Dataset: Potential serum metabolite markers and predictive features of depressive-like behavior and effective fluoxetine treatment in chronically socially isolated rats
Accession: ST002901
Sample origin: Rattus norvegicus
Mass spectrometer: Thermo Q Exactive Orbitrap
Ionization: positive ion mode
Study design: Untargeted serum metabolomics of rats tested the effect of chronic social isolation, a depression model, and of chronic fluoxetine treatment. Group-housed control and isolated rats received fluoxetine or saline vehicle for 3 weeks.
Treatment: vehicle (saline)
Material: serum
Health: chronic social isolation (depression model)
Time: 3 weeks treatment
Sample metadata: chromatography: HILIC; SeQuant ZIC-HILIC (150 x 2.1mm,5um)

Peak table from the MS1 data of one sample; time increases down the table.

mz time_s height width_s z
225.106 233 3.0e5 13 -
126.055 233 2.8e5 16 -
152.050 233 2.7e5 23 -
162.055 233 1.9e5 49 -
224.103 236 7.1e5 13 -
71.989 236 6.4e5 13 -
105.069 236 6.4e5 13 -
257.112 236 5.8e5 16 -
120.080 236 5.7e5 13 -
130.065 236 2.2e5 26 -
112.050 240 6.5e5 13 -
286.102 240 5.7e5 19 -
90.055 240 5.6e5 99 -
83.058 240 5.3e5 33 -
154.061 240 4.9e5 13 -
94.052 240 2.3e5 45 -
91.053 240 1.0e5 36 -
238.060 243 6.1e5 13 -
240.079 243 6.0e5 13 -
122.096 243 2.5e5 39 -
238.042 243 2.2e5 13 -
238.152 243 2.1e5 13 -
114.010 243 1.6e5 13 -
170.117 243 1.3e5 43 -
255.115 243 1.0e5 13 -
475.190 246 1.2e6 13 -
151.031 246 1.2e6 13 -
60.023 246 1.1e6 13 -
115.053 246 1.1e6 16 1
115.054 246 9.6e5 13 1
129.070 246 9.3e5 13 -
154.023 246 9.0e5 13 -
153.069 246 6.9e5 13 -
140.026 246 6.7e5 13 -
141.010 246 6.6e5 13 -
237.105 246 5.9e5 13 -
168.081 246 5.3e5 13 -
154.077 246 5.0e5 13 -
143.085 246 4.5e5 10 -
177.046 246 4.4e5 13 -
